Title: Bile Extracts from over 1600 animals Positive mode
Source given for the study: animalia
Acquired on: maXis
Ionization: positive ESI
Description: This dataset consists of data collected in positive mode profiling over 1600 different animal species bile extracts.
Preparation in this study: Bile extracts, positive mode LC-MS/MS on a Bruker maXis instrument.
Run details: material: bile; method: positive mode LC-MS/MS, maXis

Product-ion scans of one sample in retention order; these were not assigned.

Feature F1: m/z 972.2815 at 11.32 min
peak 135.000 / 4; peak 158.965 / 8; peak 226.952 / 100; peak 294.939 / 12; peak 362.921 / 48; peak 430.912 / 44; peak 498.893 / 11; peak 566.887 / 8; peak 702.866 / 5

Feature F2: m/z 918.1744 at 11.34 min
peak 158.969 / 11; peak 200.938 / 5; peak 226.953 / 64; peak 270.976 / 14; peak 362.924 / 21; peak 430.915 / 8; peak 444.905 / 5; peak 474.946 / 5; peak 475.930 / 5; peak 498.897 / 6; peak 913.212 / 8; peak 913.970 / 6; peak 914.108 / 13; peak 914.215 / 92; peak 915.088 / 11; peak 915.207 / 100; peak 916.217 / 68; peak 918.179 / 10

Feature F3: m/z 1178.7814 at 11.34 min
peak 158.954 / 13; peak 226.950 / 100; peak 294.942 / 19; peak 362.930 / 59; peak 430.916 / 78; peak 498.808 / 8; peak 498.895 / 52; peak 499.906 / 7; peak 566.885 / 45; peak 634.824 / 8; peak 634.884 / 23; peak 702.852 / 21; peak 702.916 / 7; peak 770.775 / 8; peak 770.844 / 27; peak 838.829 / 19; peak 906.766 / 6; peak 906.821 / 11

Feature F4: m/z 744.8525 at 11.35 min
peak 135.002 / 27; peak 158.962 / 19; peak 200.905 / 12; peak 200.951 / 100; peak 226.951 / 39; peak 265.937 / 6; peak 269.997 / 4; peak 270.972 / 59; peak 272.971 / 5; peak 336.837 / 6; peak 336.932 / 18; peak 404.886 / 8; peak 404.925 / 5; peak 405.943 / 7; peak 406.935 / 6; peak 430.895 / 6; peak 472.894 / 9; peak 676.623 / 7

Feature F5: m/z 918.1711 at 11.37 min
peak 226.950 / 65; peak 227.942 / 6; peak 270.979 / 9; peak 294.938 / 9; peak 298.040 / 5; peak 302.978 / 5; peak 362.903 / 13; peak 362.932 / 21; peak 379.918 / 6; peak 414.985 / 9; peak 430.856 / 5; peak 430.909 / 22; peak 440.937 / 6; peak 447.912 / 7; peak 914.218 / 75; peak 915.208 / 100; peak 916.205 / 43; peak 918.171 / 12

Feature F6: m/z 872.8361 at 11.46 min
peak 158.966 / 18; peak 226.950 / 100; peak 270.981 / 6; peak 362.926 / 20; peak 430.916 / 20; peak 670.613 / 8; peak 671.613 / 5

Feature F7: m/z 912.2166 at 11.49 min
peak 135.006 / 4; peak 158.963 / 11; peak 225.045 / 4; peak 226.952 / 38; peak 227.949 / 6; peak 228.959 / 6; peak 239.097 / 7; peak 294.933 / 4; peak 299.064 / 7; peak 355.066 / 5; peak 356.072 / 4; peak 357.075 / 4; peak 360.027 / 7; peak 362.921 / 8; peak 430.095 / 5; peak 431.100 / 4; peak 706.650 / 4; peak 912.218 / 100

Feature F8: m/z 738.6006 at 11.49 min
peak 135.001 / 14; peak 158.966 / 28; peak 226.950 / 84; peak 227.958 / 5; peak 228.948 / 5; peak 270.975 / 8; peak 329.031 / 5; peak 362.920 / 5; peak 405.191 / 5; peak 430.911 / 8; peak 490.926 / 5; peak 670.415 / 5; peak 670.608 / 100; peak 671.507 / 7; peak 671.601 / 44; peak 672.562 / 6; peak 672.620 / 12; peak 735.612 / 7

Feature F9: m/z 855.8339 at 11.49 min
peak 158.966 / 18; peak 174.957 / 7; peak 175.035 / 8; peak 226.953 / 100; peak 227.949 / 7; peak 243.942 / 8; peak 270.975 / 16; peak 294.938 / 11; peak 312.034 / 11; peak 312.965 / 9; peak 314.997 / 7; peak 362.920 / 13; peak 378.917 / 8; peak 404.913 / 6; peak 430.915 / 16; peak 447.904 / 18; peak 528.993 / 8; peak 648.932 / 7

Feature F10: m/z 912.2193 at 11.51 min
peak 158.962 / 22; peak 200.951 / 8; peak 226.950 / 54; peak 227.951 / 7; peak 239.093 / 7; peak 270.974 / 5; peak 285.011 / 5; peak 294.929 / 4; peak 297.006 / 4; peak 298.011 / 6; peak 299.077 / 5; peak 355.069 / 7; peak 362.895 / 8; peak 362.923 / 18; peak 430.914 / 13; peak 431.913 / 6; peak 706.661 / 5; peak 912.220 / 100

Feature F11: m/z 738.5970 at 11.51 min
peak 135.004 / 6; peak 158.962 / 27; peak 195.137 / 5; peak 200.954 / 7; peak 226.950 / 93; peak 239.049 / 13; peak 265.960 / 11; peak 270.979 / 14; peak 294.944 / 11; peak 362.920 / 15; peak 367.259 / 6; peak 403.035 / 6; peak 430.909 / 10; peak 468.985 / 9; peak 670.610 / 100; peak 671.612 / 59; peak 672.630 / 13; peak 736.425 / 6

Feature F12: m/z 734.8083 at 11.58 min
peak 158.968 / 17; peak 226.952 / 100; peak 270.975 / 4; peak 362.935 / 8; peak 430.900 / 6; peak 460.876 / 5; peak 670.606 / 12
